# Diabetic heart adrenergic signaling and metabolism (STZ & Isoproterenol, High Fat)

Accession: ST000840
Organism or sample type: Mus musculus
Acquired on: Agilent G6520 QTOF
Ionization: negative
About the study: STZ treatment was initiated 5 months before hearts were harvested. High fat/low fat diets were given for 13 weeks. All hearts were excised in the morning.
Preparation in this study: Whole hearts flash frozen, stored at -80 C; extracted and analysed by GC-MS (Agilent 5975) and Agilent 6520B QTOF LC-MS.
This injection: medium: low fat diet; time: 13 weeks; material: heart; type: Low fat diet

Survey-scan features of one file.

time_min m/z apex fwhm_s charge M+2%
9.32 754.086 1.4e3 12 - -
9.32 833.101 1.2e3 15 - -
9.32 703.954 1.2e3 11 - -
9.32 701.954 1.1e3 13 - -
9.32 812.046 1.1e3 12 - -
9.32 793.538 9.1e2 50 - -
9.32 360.233 8.9e2 7 - -
9.32 870.002 8.1e2 13 - -
9.33 321.079 2.3e3 19 - -
9.33 388.911 1.2e3 11 - -
9.33 379.039 9.5e2 13 - -
9.35 482.083 3.4e3 19 - -
9.35 665.052 2.6e3 16 1 59
9.35 183.012 1.6e3 26 - -
9.35 688.105 1.4e3 16 - -
9.35 796.200 9.9e2 15 - -
9.37 352.007 3.9e3 20 - -
9.37 554.962 2.2e3 16 - -
9.37 409.965 2.1e3 22 - -
9.37 329.080 1.5e3 19 - -
9.37 979.640 1.4e3 19 - -
9.37 723.012 1.3e3 19 - -
9.37 725.009 1.1e3 20 - -
9.37 854.155 1.1e3 15 - -
9.37 170.079 8.0e2 11 - -
9.37 893.059 7.9e2 14 - -
9.38 342.132 3.4e3 15 - -
9.38 520.057 2.5e3 17 - -
9.38 598.487 1.6e3 31 - -
9.38 656.562 1.1e3 51 1 -
9.38 442.124 1.0e3 14 - -
9.38 504.065 1.0e3 22 - -
9.40 576.016 2.9e3 17 - -
9.40 578.013 2.1e3 19 - -
9.40 891.056 8.2e2 16 - -
9.42 686.109 2.8e3 15 - -
9.42 649.212 2.8e3 15 1 -
9.42 1053.580 2.6e3 21 1 24
9.42 482.151 2.2e3 16 - -
9.42 262.973 1.4e3 10 - -
9.42 765.119 1.1e3 13 - -
9.42 804.021 9.6e2 16 - -
9.43 407.968 3.3e3 21 - -
9.43 260.974 2.2e3 23 - -
9.43 707.163 2.0e3 15 - -
9.43 978.636 1.9e3 24 - -
9.43 150.015 1.6e3 24 - -
9.43 169.024 1.6e3 16 - -
9.43 232.043 1.5e3 18 - -
9.43 744.064 1.5e3 14 1 83
9.43 395.097 1.1e3 7 - -
9.43 633.973 1.1e3 15 - -
9.43 364.115 9.7e2 16 - -
9.43 1111.538 9.2e2 22 - -
9.43 374.059 9.2e2 19 - -
9.43 149.029 8.9e2 24 - -
9.43 875.208 8.7e2 9 - -
9.45 429.022 3.8e3 16 1 74
9.45 597.072 2.4e3 15 1 89
9.45 561.093 2.1e3 15 - -
9.45 540.042 1.8e3 23 - -
9.45 525.118 1.7e3 16 - -
9.45 486.980 1.7e3 15 - -
9.45 354.026 1.2e3 29 - -
9.45 729.137 1.1e3 11 - -
9.45 400.091 1.1e3 13 - -
9.45 671.185 1.1e3 15 - -
9.45 619.049 1.1e3 16 - -
9.45 767.112 9.9e2 14 - -
9.45 655.029 9.6e2 15 - -
9.47 263.022 1.4e3 11 - -
9.47 547.092 1.1e3 14 - -
9.47 635.974 1.1e3 18 - -
9.47 467.921 1.0e3 21 - -
9.47 411.974 1.0e3 17 - -
9.47 504.133 8.8e2 11 - -
9.47 203.143 8.7e2 20 - -
9.47 211.076 8.2e2 41 - -
9.48 371.992 2.3e3 27 - -
9.48 372.065 1.9e3 13 - -
9.48 397.062 1.9e3 17 - -
9.48 600.486 8.9e2 22 - -
9.50 488.976 1.6e3 16 - -
9.50 452.999 1.2e3 20 - -
9.50 465.925 9.8e2 23 - -
9.52 248.970 1.1e3 16 - -
9.52 657.026 1.1e3 11 - -
9.52 583.076 1.1e3 13 - -
9.52 266.988 1.1e3 6 - -
9.53 415.027 2.4e3 18 - -
9.53 282.955 1.5e3 19 - -
9.53 519.090 1.4e3 8 - -
9.53 453.005 1.2e3 10 - -
9.53 472.987 1.0e3 15 - -
9.53 469.936 8.2e2 35 - -
9.53 306.994 7.9e2 19 - -
9.55 226.995 3.1e3 23 - -
9.55 451.003 1.8e3 16 - -
9.55 520.995 1.1e3 10 - -
9.55 547.102 8.3e2 7 - -
9.55 342.907 7.9e2 10 - -
9.55 431.946 7.8e2 10 - -
9.57 264.991 3.2e3 23 - -
9.57 463.037 1.5e3 18 - -
9.57 266.986 1.2e3 14 - -
9.57 467.925 9.8e2 16 - -
9.57 227.197 8.5e2 32 - -
9.57 512.975 8.2e2 23 - -
9.58 172.058 1.7e3 13 - -
9.58 262.971 1.1e3 7 - -
9.58 284.955 1.1e3 22 - -
9.58 419.999 1.0e3 10 - -
9.60 330.961 3.8e3 25 - -
9.60 103.038 3.4e3 20 - -
9.60 570.271 1.8e3 20 - -
9.60 411.982 1.2e3 16 - -
9.60 372.958 7.9e2 20 - -
9.62 312.994 2.8e3 21 - -
9.62 322.948 1.4e3 12 - -
9.62 332.958 1.2e3 17 - -
9.62 418.958 1.1e3 26 - -
9.62 429.949 1.1e3 24 - -
9.63 370.952 1.6e3 24 - -
9.63 459.990 7.9e2 14 - -
9.65 378.964 1.7e3 25 - -
9.65 388.917 1.5e3 20 - -
9.65 436.922 1.4e3 18 - -
9.65 390.916 1.0e3 19 - -
9.65 271.092 9.0e2 23 - -
9.65 324.945 8.6e2 16 - -
9.65 340.912 8.0e2 17 - -
9.68 465.116 1.2e3 29 - -
9.70 907.515 2.0e3 44 1 -
9.70 599.219 1.2e3 37 - -
9.70 258.842 9.5e2 9 - -
9.70 886.787 9.2e2 8 - -
9.70 637.196 8.3e2 68 - -
9.72 269.960 1.5e3 27 - -
9.72 334.888 1.2e3 9 - -
9.72 621.293 1.1e3 33 - -
9.72 842.559 1.1e3 51 - -
9.73 287.925 2.7e3 27 - -
9.73 327.917 1.9e3 31 - -
9.73 968.536 1.9e3 49 - -
9.73 345.880 1.3e3 13 - -
9.73 428.907 1.1e3 17 - -
9.73 289.923 1.1e3 14 - -
9.73 446.874 8.2e2 10 - -
9.75 405.147 2.7e3 60 1 17
9.75 204.060 1.3e3 12 - -
9.75 335.931 1.2e3 27 - -
9.75 393.888 1.2e3 26 - -
9.75 635.198 1.2e3 57 1 -
9.75 233.036 9.7e2 4 - -
9.75 354.853 9.0e2 25 - -
9.75 383.112 8.5e2 29 - -
9.75 211.076 7.8e2 29 - -
9.77 204.966 1.9e3 30 - -
9.77 364.806 8.4e2 21 - -
9.78 207.058 3.6e3 6 - -
9.78 138.053 1.7e3 14 - -
9.78 246.976 1.7e3 17 - -
9.78 156.953 1.4e3 36 - -
9.78 222.927 1.1e3 36 - -
9.78 392.848 1.1e3 22 - -
9.78 159.099 9.3e2 19 - -
9.78 229.966 9.2e2 33 - -
9.78 375.921 8.5e2 12 - -
9.80 967.533 3.2e3 47 - -
9.80 590.239 2.5e3 18 1 -
9.80 346.847 9.0e2 10 - -
9.80 965.474 7.9e2 28 - -
9.81 162.957 2.2e3 27 - -
9.81 164.976 1.8e3 30 - -
9.81 334.890 1.6e3 19 - -
9.81 198.959 1.5e3 48 - -
9.81 345.884 1.4e3 30 - -
9.81 288.883 1.2e3 27 - -
9.81 134.970 9.3e2 26 - -
9.81 168.044 8.9e2 11 - -
9.83 116.965 3.6e3 55 - -
9.83 286.886 2.9e3 26 - -
9.83 246.972 1.7e3 30 - -
9.83 142.018 9.2e2 40 - -
9.85 180.923 3.5e3 34 - -
9.85 176.980 2.9e3 47 - -
9.85 352.856 2.3e3 27 - -
9.85 895.575 1.9e3 78 - -
9.85 400.862 1.4e3 29 - -
9.85 410.815 1.3e3 29 - -
9.85 406.147 9.4e2 7 - -
9.85 458.817 8.8e2 24 - -
9.85 969.530 8.0e2 54 - -
9.86 347.883 1.1e3 33 - -
9.86 204.910 1.1e3 29 - -
9.86 435.886 9.8e2 9 - -
9.86 395.895 9.6e2 17 - -
9.86 450.812 7.9e2 24 - -
9.88 166.006 1.6e3 17 - -
9.88 329.922 1.2e3 23 - -
9.88 764.498 1.0e3 13 - -
9.88 453.847 8.8e2 18 - -
9.90 248.890 2.0e3 29 - -
9.90 114.020 1.6e3 5 - -
9.90 306.848 1.4e3 31 - -
9.90 223.962 1.1e3 20 - -
9.90 251.028 1.1e3 16 - -
9.90 603.952 9.2e2 61 - -
9.90 231.054 8.3e2 8 - -
9.91 74.024 1.7e3 22 - -
9.91 256.231 1.7e3 82 - -
9.91 208.017 1.4e3 16 - -
9.91 186.033 9.3e2 20 - -
9.93 524.289 4.0e3 17 1 -
9.93 294.898 2.9e3 26 - -
9.93 546.273 1.8e3 16 - -
9.93 231.977 1.4e3 16 - -
9.93 182.920 1.3e3 32 - -
9.93 385.874 8.3e2 34 - -
9.93 346.841 8.3e2 23 - -
9.95 82.026 1.0e3 24 - -
9.95 387.883 8.1e2 10 - -
9.96 270.939 1.3e3 20 - -
9.96 316.948 9.2e2 9 - -
9.96 453.855 8.5e2 8 - -
9.96 98.950 8.2e2 46 - -
9.98 161.991 2.2e3 20 - -
9.98 258.987 1.7e3 16 - -
9.98 289.930 1.5e3 12 - -
9.98 387.878 9.6e2 27 - -
10.00 240.877 2.0e3 32 - -
10.00 210.983 1.5e3 21 - -
10.00 344.845 1.2e3 30 - -
10.00 544.257 1.1e3 18 1 -
10.00 138.941 1.1e3 28 - -
10.00 991.959 9.0e2 25 - -
10.00 278.036 7.9e2 20 - -
10.01 181.004 1.7e3 48 - -
10.01 93.033 7.8e2 45 - -
10.03 114.018 3.0e3 26 - -
10.03 238.881 2.8e3 35 - -
10.03 193.018 9.2e2 17 - -
10.03 250.974 8.9e2 13 - -
10.03 285.088 7.9e2 10 - -
10.05 248.967 1.3e3 60 - -
10.05 303.227 1.1e3 76 - -
10.05 828.974 8.4e2 74 - -
10.05 328.892 8.2e2 16 - -
10.06 188.998 3.2e3 14 - -
10.06 325.101 2.4e3 27 - -
10.06 304.852 2.3e3 31 - -
10.06 282.001 8.0e2 19 - -
10.08 113.034 3.9e3 26 - -
10.08 190.997 1.4e3 20 - -
10.10 189.001 3.5e3 14 - -
10.10 362.811 1.1e3 28 - -
10.10 133.048 9.9e2 23 - -
10.10 177.038 8.6e2 12 - -
10.11 200.886 2.4e3 36 - -
10.11 233.999 1.4e3 18 - -
10.11 285.091 9.3e2 6 - -
10.13 118.968 8.6e2 37 - -
10.15 234.001 1.1e3 9 - -
10.16 198.889 3.0e3 43 - -
10.16 357.836 8.9e2 11 - -
10.18 256.846 3.4e3 22 - -
10.18 258.844 2.9e3 22 - -
10.18 316.801 1.3e3 21 - -
10.18 152.934 1.2e3 31 - -
10.20 635.199 1.4e3 22 - -
10.20 519.102 1.1e3 50 - -
10.20 260.840 9.9e2 21 - -
10.20 252.830 8.8e2 9 - -
10.20 269.974 8.4e2 15 - -
10.21 248.831 1.2e3 9 - -
10.21 319.134 9.7e2 11 - -
10.26 314.804 9.9e2 23 - -
10.26 938.980 8.1e2 80 - -
10.26 1002.458 7.9e2 14 - -
10.28 137.033 1.3e3 31 - -
10.28 355.837 8.3e2 28 - -
10.30 235.035 3.1e3 15 - -
10.30 182.006 1.8e3 11 - -
10.30 110.070 1.5e3 31 - -
10.30 248.833 1.4e3 16 - -
10.30 824.498 1.1e3 30 - -
10.31 214.034 2.2e3 9 - -
10.31 250.830 1.7e3 23 - -
10.31 991.937 9.9e2 32 - -
10.31 357.833 9.7e2 21 - -
10.33 360.118 2.0e3 9 - -
10.33 777.544 9.8e2 30 1 -
10.33 1061.409 8.3e2 28 - -
10.35 628.531 8.7e2 74 - -
10.35 749.510 7.8e2 42 - -
10.36 150.884 4.0e3 26 - -
10.36 274.045 1.3e3 11 - -
10.36 889.546 1.0e3 34 - -
10.38 945.492 2.4e3 36 - -
10.38 743.528 1.7e3 87 - -
10.38 560.578 1.0e3 8 - -
10.38 248.968 9.7e2 12 - -
10.40 421.219 2.6e3 32 - -
10.40 818.550 1.5e3 104 - -
10.40 1001.450 1.4e3 31 1 96
10.40 208.842 1.2e3 18 - -
10.40 844.544 9.9e2 92 - -
10.40 327.022 8.7e2 18 - -
10.40 984.465 8.4e2 18 1 -
10.41 443.124 2.6e3 25 1 -
10.41 135.028 1.6e3 12 - -
10.41 325.030 1.3e3 12 - -
10.41 345.084 1.1e3 26 - -
10.41 209.020 1.0e3 12 - -
10.43 247.037 3.2e3 21 - -
10.43 699.465 1.9e3 21 - -
10.43 444.667 1.4e3 17 - -
10.43 442.670 1.4e3 19 - -
10.43 560.584 1.3e3 9 - -
10.43 446.661 1.1e3 9 - -
10.43 96.920 8.9e2 28 - -
10.43 656.573 7.8e2 9 - -
10.44 946.494 1.2e3 40 - -
10.44 210.928 1.1e3 16 - -
10.44 446.666 1.0e3 15 - -
10.44 301.042 9.1e2 9 - -
10.44 232.115 8.7e2 7 - -
10.46 283.077 3.0e3 7 - -
10.46 272.791 1.9e3 19 - -
10.46 328.750 1.8e3 15 - -
10.46 154.877 1.6e3 23 - -
10.46 312.904 1.6e3 13 - -
10.46 154.943 1.4e3 77 - -
10.46 386.708 1.4e3 11 - -
10.46 367.236 1.3e3 18 - -
10.46 500.626 1.1e3 16 - -
10.46 247.110 1.1e3 8 - -
10.46 558.586 9.6e2 16 - -
10.46 384.712 9.4e2 16 - -
10.48 258.917 3.2e3 12 1 -
10.48 326.753 2.1e3 14 - -
10.48 926.506 2.1e3 22 1 84
10.48 210.838 1.6e3 18 - -
10.48 136.891 1.6e3 24 - -
10.48 820.459 1.5e3 26 1 -
10.48 249.033 1.3e3 21 - -
10.48 194.902 8.7e2 20 - -
10.48 257.921 7.8e2 13 - -
10.49 701.179 2.0e3 12 1 45
10.49 232.920 1.5e3 17 - -
10.49 502.625 1.4e3 13 - -
10.49 986.464 9.9e2 21 - -
10.49 160.838 8.2e2 26 - -
10.49 231.128 8.1e2 5 - -
10.49 162.836 7.9e2 23 - -
10.51 208.930 2.2e3 15 - -
10.51 172.955 2.0e3 74 - -
10.51 442.129 1.7e3 22 - -
10.51 911.549 1.5e3 10 - -
10.51 217.114 1.3e3 11 - -
10.51 700.469 1.2e3 17 - -
10.51 160.059 1.2e3 7 - -
10.51 504.623 1.1e3 19 - -
10.51 469.094 1.1e3 18 - -
10.51 324.757 1.0e3 15 - -
10.51 701.464 1.0e3 23 - -
10.51 562.582 1.0e3 17 - -
10.51 819.553 9.7e2 59 - -
10.51 395.092 8.8e2 16 - -
10.53 742.525 3.2e3 185 - -
10.53 304.091 1.5e3 8 - -
10.53 127.040 1.4e3 9 - -
10.53 914.456 1.3e3 77 - -
10.53 132.917 1.1e3 29 - -
10.53 212.835 1.0e3 14 - -
10.53 253.042 1.0e3 9 - -
10.53 872.547 9.0e2 8 1 -
10.54 195.040 1.7e3 14 - -
10.54 864.555 1.3e3 97 - -
10.54 635.199 1.2e3 9 - -
10.54 248.831 8.7e2 10 - -
10.56 270.971 3.9e3 10 - -
10.56 269.975 1.4e3 10 - -
10.56 248.835 1.1e3 18 - -
10.56 252.827 1.1e3 10 - -
10.58 982.554 1.6e3 5 - -
10.58 260.841 1.1e3 10 - -
10.58 195.806 9.3e2 35 - -
10.58 890.526 8.4e2 7 1 -
10.59 256.847 2.7e3 30 - -
10.59 258.844 2.7e3 27 - -
10.59 200.886 2.3e3 39 - -
10.59 314.806 9.4e2 14 - -
10.59 164.974 9.2e2 14 - -
10.61 364.806 1.1e3 28 - -
10.63 304.852 2.3e3 29 - -
10.63 182.920 1.1e3 39 - -
10.63 410.814 1.1e3 21 - -
10.63 362.809 1.1e3 18 - -
10.63 503.165 9.9e2 11 - -
